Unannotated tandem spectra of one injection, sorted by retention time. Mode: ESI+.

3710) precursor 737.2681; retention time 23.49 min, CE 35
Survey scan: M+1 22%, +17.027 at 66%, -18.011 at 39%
masses = [525.284, 656.383, 669.556, 671.636, 677.811, 682.475, 701.263]
heights = [33, 73, 100, 30, 43, 14, 32]

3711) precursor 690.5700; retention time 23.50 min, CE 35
masses = [324.365, 347.845, 455.375, 494.324, 527.507, 528.813, 544.971, 591.969, 630.465, 647.461, 656.158]
heights = [10, 8, 12, 12, 37, 100, 15, 27, 29, 11, 10]

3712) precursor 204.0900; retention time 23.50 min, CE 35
masses = [95.927, 113.929, 125.964, 127.088, 138.047, 144.028, 145.026, 149.952, 156.061, 158.203, 160.900, 168.011, 180.905, 186.127]
heights = [11, 71, 32, 5, 24, 53, 4, 3, 8, 13, 3, 75, 9, 100]

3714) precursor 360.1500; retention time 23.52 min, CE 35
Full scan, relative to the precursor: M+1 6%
masses = [126.951, 163.021, 181.082, 287.726, 288.902, 324.967, 342.244, 342.974, 350.383]
heights = [3, 5, 3, 2, 4, 100, 9, 10, 3]

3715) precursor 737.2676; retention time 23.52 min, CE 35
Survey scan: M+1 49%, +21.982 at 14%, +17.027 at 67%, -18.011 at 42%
masses = [295.604]
heights = [100]

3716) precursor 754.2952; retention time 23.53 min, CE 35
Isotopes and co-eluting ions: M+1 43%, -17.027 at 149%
masses = [347.182, 349.048, 395.281, 488.934, 539.225, 557.914, 593.733, 622.349, 634.353, 666.339, 719.431, 724.028, 736.966, 742.045]
heights = [33, 11, 11, 16, 10, 32, 44, 10, 7, 11, 9, 47, 25, 100]

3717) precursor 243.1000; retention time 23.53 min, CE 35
masses = [99.063, 116.849, 127.034, 141.164, 178.958, 183.039, 197.230, 199.100, 201.025, 201.994, 207.000, 215.160, 225.059, 234.175]
heights = [6, 26, 55, 4, 5, 7, 10, 20, 7, 12, 37, 8, 100, 24]

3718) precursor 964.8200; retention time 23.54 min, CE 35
masses = [492.825, 821.736, 866.357, 945.919]
heights = [42, 17, 100, 56]

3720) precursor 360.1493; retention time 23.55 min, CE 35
masses = [179.980, 259.184, 278.180, 289.348, 324.984, 342.074, 342.948]
heights = [2, 8, 2, 4, 100, 11, 7]

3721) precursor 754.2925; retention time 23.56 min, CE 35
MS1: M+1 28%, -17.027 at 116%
masses = [541.305, 592.321, 640.658, 656.383, 698.374, 709.008, 719.078, 736.759]
heights = [30, 65, 21, 37, 71, 28, 34, 100]

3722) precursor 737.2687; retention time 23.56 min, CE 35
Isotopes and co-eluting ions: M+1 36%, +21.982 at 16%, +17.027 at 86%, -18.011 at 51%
masses = [498.807, 616.953, 673.789, 707.422]
heights = [30, 23, 18, 100]

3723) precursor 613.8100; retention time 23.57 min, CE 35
masses = [433.259, 452.450, 485.116, 506.734, 524.977, 559.059, 566.274, 579.221, 584.479, 585.894, 586.920, 593.477, 595.365, 596.296]
heights = [31, 34, 43, 52, 23, 37, 28, 46, 100, 74, 81, 36, 45, 93]

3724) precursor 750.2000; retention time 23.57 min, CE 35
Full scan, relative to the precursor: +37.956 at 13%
masses = [582.262, 597.876, 665.895, 699.327, 722.558, 723.522, 727.839]
heights = [100, 25, 94, 34, 88, 80, 40]

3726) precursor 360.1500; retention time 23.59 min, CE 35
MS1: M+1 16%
masses = [180.947, 313.992, 325.012, 342.369, 343.047]
heights = [5, 2, 100, 10, 11]

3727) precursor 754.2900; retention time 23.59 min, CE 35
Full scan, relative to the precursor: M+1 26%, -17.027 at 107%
masses = [271.243, 314.524, 562.616]
heights = [24, 18, 100]

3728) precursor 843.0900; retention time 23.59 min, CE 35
masses = [538.646, 589.133, 812.964]
heights = [55, 100, 39]

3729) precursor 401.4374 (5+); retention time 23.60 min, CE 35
masses = [345.027, 441.431, 459.707, 469.601, 479.753, 484.114, 1928.242, 1943.032, 1967.099, 1970.995, 1977.662, 1981.413, 1987.898, 1992.727]
heights = [12, 16, 11, 37, 25, 100, 17, 19, 13, 18, 15, 14, 50, 26]

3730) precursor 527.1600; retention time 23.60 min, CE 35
masses = [347.259, 348.391, 365.267, 379.319, 381.025, 454.747, 467.218, 483.488, 484.779, 490.293, 494.426, 499.026, 509.369, 518.036]
heights = [25, 7, 100, 22, 49, 17, 35, 11, 10, 14, 27, 14, 26, 41]

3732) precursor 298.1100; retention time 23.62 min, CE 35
masses = [166.080, 249.055, 280.193]
heights = [100, 27, 7]

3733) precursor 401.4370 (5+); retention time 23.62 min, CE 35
masses = [459.605, 465.673, 469.618, 470.447, 479.824, 484.180, 588.589, 1851.336, 1918.664, 1948.764, 1960.583, 1985.531, 1990.160, 1991.914]
heights = [13, 9, 25, 6, 9, 100, 5, 6, 19, 12, 17, 17, 13, 18]

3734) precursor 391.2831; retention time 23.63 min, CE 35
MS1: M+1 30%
masses = [148.989, 149.998, 166.985, 167.915, 261.296, 278.957, 279.971, 333.314, 347.136, 358.687, 374.350, 378.450, 380.865, 385.111]
heights = [60, 34, 22, 44, 21, 86, 100, 16, 19, 20, 36, 14, 56, 22]

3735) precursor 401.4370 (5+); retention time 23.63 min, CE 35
masses = [345.105, 441.268, 459.456, 469.827, 479.917, 484.153, 1962.363, 1965.656, 1966.412, 1977.279, 1978.727, 1981.021, 1990.876, 1999.441]
heights = [10, 6, 11, 31, 13, 100, 23, 24, 9, 21, 21, 5, 8, 5]

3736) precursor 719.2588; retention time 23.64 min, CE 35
masses = [331.188, 349.124, 377.189, 421.211, 449.198, 531.002, 531.815, 539.268, 572.892, 621.503, 623.718, 645.409, 683.182, 700.464]
heights = [22, 25, 30, 16, 13, 61, 17, 14, 14, 8, 11, 8, 12, 100]

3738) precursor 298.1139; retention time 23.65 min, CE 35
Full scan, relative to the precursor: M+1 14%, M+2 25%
masses = [165.990, 249.028, 280.130]
heights = [100, 15, 5]

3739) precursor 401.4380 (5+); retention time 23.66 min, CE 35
masses = [344.935, 375.582, 441.200, 459.583, 465.397, 469.519, 470.174, 479.888, 484.138, 1929.967, 1942.674, 1964.711, 1993.232, 1996.772]
heights = [8, 5, 7, 18, 8, 20, 6, 10, 100, 15, 23, 5, 17, 26]

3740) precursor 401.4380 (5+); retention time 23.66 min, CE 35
masses = [344.901, 423.805, 441.359, 459.477, 469.191, 469.927, 479.673, 480.343, 484.150, 1947.691, 1967.641, 1973.629, 1991.016, 1999.889]
heights = [5, 5, 10, 13, 7, 30, 13, 4, 100, 7, 5, 12, 7, 6]

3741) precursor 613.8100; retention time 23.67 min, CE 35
masses = [204.131, 449.831, 451.413, 590.961, 595.433]
heights = [11, 26, 30, 33, 100]

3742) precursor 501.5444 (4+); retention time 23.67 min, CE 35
masses = [453.886, 459.576, 465.539, 469.739, 484.084, 564.512, 587.984, 625.835, 626.628, 628.402, 645.437, 1990.628, 1991.901, 1998.144]
heights = [26, 100, 19, 19, 25, 34, 31, 30, 33, 19, 26, 20, 40, 45]

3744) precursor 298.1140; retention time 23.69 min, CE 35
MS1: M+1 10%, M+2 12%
masses = [166.011, 249.107, 280.141]
heights = [100, 7, 2]

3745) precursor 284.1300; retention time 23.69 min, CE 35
masses = [120.990, 135.114, 135.874, 151.963, 191.120, 237.929, 238.943, 247.156, 249.080, 265.239, 266.244, 266.923]
heights = [3, 2, 2, 100, 2, 3, 3, 5, 39, 8, 25, 22]

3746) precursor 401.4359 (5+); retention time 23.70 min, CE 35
masses = [344.867, 423.629, 459.510, 465.655, 469.665, 479.848, 484.138, 484.866, 1931.919, 1946.845, 1962.513, 1985.929, 1990.456, 1995.647]
heights = [8, 10, 13, 10, 41, 30, 100, 14, 7, 11, 11, 7, 6, 17]

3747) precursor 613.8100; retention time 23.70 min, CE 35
masses = [320.373, 359.211, 371.052, 413.256, 439.257, 493.530, 542.391, 553.555, 558.106, 566.891, 568.413, 577.108, 596.199, 605.082]
heights = [18, 15, 26, 33, 49, 49, 16, 21, 27, 27, 44, 87, 100, 79]

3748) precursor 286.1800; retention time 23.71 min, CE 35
masses = [115.986, 123.992, 153.049, 154.004, 171.102, 196.023, 236.243, 241.730, 245.211, 250.134, 251.219, 268.181, 269.229, 277.138]
heights = [100, 13, 7, 6, 14, 7, 9, 9, 10, 38, 7, 29, 8, 7]

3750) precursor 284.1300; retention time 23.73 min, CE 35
masses = [109.040, 152.003, 186.038, 242.926, 249.173, 265.114, 266.172, 266.956]
heights = [3, 100, 2, 3, 27, 9, 11, 28]

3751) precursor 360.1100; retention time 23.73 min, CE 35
masses = [136.032, 324.973, 327.731, 337.174, 342.136, 342.956, 346.150, 348.375]
heights = [61, 100, 4, 2, 14, 9, 4, 3]

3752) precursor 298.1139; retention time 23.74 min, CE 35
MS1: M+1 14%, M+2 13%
masses = [119.904, 138.010, 162.026, 164.018, 166.017, 167.048, 168.097, 185.038, 204.243, 218.027, 246.058, 251.246, 264.040, 282.237]
heights = [11, 74, 15, 6, 35, 18, 29, 23, 13, 6, 34, 18, 24, 100]

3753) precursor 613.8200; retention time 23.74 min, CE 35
masses = [434.143, 449.158, 469.689, 470.305, 496.941, 539.494, 542.133, 548.150, 553.339, 559.514, 577.113, 580.811, 587.477, 602.433]
heights = [29, 25, 30, 25, 27, 35, 90, 77, 31, 28, 50, 100, 84, 32]

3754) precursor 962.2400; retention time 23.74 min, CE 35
masses = [528.999]
heights = [100]

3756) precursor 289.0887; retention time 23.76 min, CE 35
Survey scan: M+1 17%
masses = [171.045, 174.828, 188.965, 189.867, 211.043, 230.237, 243.195, 271.095, 272.028, 280.080]
heights = [12, 3, 91, 4, 2, 2, 4, 100, 5, 4]

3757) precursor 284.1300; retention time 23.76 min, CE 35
masses = [108.915, 136.010, 143.094, 150.907, 152.026, 163.159, 213.137, 238.021, 239.868, 242.829, 247.275, 249.026, 266.142, 266.963]
heights = [2, 2, 3, 4, 100, 3, 2, 4, 2, 3, 6, 53, 29, 45]

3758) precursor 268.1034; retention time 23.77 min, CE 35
masses = [135.977, 222.112, 250.287]
heights = [100, 3, 4]

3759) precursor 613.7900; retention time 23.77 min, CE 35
masses = [285.135, 451.384, 478.228, 481.905, 488.444, 499.549, 514.264, 552.489, 565.840, 570.569, 595.435]
heights = [17, 13, 18, 4, 100, 17, 16, 10, 25, 17, 12]

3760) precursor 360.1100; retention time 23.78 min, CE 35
masses = [136.017, 145.072, 162.992, 222.846, 251.278, 261.811, 289.264, 314.094, 324.887, 328.749, 331.866, 343.144, 351.261]
heights = [67, 4, 3, 4, 5, 3, 2, 2, 100, 2, 2, 6, 8]

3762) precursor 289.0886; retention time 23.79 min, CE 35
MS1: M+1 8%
masses = [189.013, 190.233, 216.940, 257.169, 261.178, 269.750, 271.035, 272.281, 280.104]
heights = [100, 5, 2, 2, 3, 9, 92, 3, 3]

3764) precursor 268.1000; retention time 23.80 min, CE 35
masses = [135.969, 250.070]
heights = [100, 3]

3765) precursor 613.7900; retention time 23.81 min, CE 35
masses = [261.207, 289.103, 358.177, 392.933, 424.106, 465.402, 515.470, 522.958, 529.356, 552.619, 555.666, 594.378, 595.347, 604.882]
heights = [39, 25, 48, 26, 42, 28, 35, 100, 32, 52, 35, 56, 67, 38]

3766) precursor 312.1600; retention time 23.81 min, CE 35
masses = [96.962, 180.137, 214.925, 230.922, 233.985, 249.043, 266.918, 270.805, 288.920, 293.166, 294.020, 295.051, 303.303, 306.174]
heights = [3, 100, 5, 5, 2, 96, 7, 5, 9, 2, 23, 3, 3, 5]

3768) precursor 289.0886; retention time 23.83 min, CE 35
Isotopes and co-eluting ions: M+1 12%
masses = [189.034, 192.883, 207.981, 235.031, 243.150, 259.026, 261.110, 271.112, 272.184, 279.819]
heights = [78, 2, 4, 4, 3, 3, 4, 100, 3, 9]

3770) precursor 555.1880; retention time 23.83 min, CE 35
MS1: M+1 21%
masses = [197.195, 289.089, 434.903, 447.031, 450.399, 469.102, 491.598, 496.212, 506.339, 510.427, 518.752, 528.480, 536.305, 536.970]
heights = [18, 100, 6, 11, 15, 12, 8, 9, 12, 7, 8, 7, 29, 57]

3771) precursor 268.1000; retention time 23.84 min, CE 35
masses = [135.927]
heights = [100]

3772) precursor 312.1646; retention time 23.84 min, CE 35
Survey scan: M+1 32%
masses = [180.096, 249.011, 264.936, 266.879, 270.886, 276.037, 289.116, 294.312, 295.095, 303.165, 305.885]
heights = [85, 100, 3, 3, 12, 4, 2, 3, 5, 4, 3]

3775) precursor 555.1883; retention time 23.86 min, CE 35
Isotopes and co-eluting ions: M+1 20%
masses = [289.186, 393.166, 405.015, 415.945, 465.349, 502.499, 519.310, 519.917, 536.466, 537.184, 542.825, 544.987]
heights = [100, 20, 3, 6, 12, 15, 10, 4, 31, 10, 32, 13]

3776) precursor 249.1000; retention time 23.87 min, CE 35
masses = [116.880, 131.060, 148.943, 172.874, 174.982, 202.907, 204.877, 206.966, 230.898]
heights = [3, 5, 77, 41, 7, 7, 2, 2, 100]

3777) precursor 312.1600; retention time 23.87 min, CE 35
masses = [180.033, 238.002, 249.004, 270.938, 276.996, 282.099, 294.087, 303.209]
heights = [79, 3, 100, 4, 2, 2, 6, 4]

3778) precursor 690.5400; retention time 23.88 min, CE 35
masses = [509.190, 540.325, 561.718, 572.670, 575.886, 630.326, 637.207, 654.099, 663.119]
heights = [19, 100, 47, 15, 40, 29, 24, 29, 75]

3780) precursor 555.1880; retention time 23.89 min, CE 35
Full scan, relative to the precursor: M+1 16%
masses = [289.241, 417.083, 431.001, 435.653, 496.513, 507.156, 517.135, 519.262, 520.693, 536.372, 537.045, 538.271, 542.765, 546.135]
heights = [100, 13, 13, 16, 31, 45, 10, 10, 20, 23, 10, 13, 15, 25]

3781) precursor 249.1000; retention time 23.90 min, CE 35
masses = [100.957, 116.904, 130.877, 148.916, 172.895, 174.964, 189.164, 203.011, 204.975, 213.238, 227.950, 231.037]
heights = [2, 4, 9, 93, 50, 4, 4, 5, 5, 2, 3, 100]

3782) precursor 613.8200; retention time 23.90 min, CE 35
masses = [410.395, 418.054, 433.016, 434.084, 437.360, 451.270, 466.521, 526.632, 539.842, 569.331, 580.854, 593.256, 595.186, 596.169]
heights = [21, 15, 44, 23, 23, 48, 59, 19, 34, 27, 22, 100, 97, 32]

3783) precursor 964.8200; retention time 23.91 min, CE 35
masses = [452.056, 607.662, 620.447]
heights = [100, 81, 42]

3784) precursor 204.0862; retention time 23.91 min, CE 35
masses = [114.048, 125.955, 137.996, 143.928, 144.914, 149.932, 156.069, 158.041, 162.058, 162.938, 168.026, 180.857, 186.056, 187.088]
heights = [54, 40, 25, 52, 22, 9, 32, 18, 8, 23, 100, 19, 89, 15]

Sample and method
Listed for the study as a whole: food metagenome, blank sample
Acquired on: LTQ-FT (Thermo Fisher Scientific)
This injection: organism: food metagenome; food: Bread
Data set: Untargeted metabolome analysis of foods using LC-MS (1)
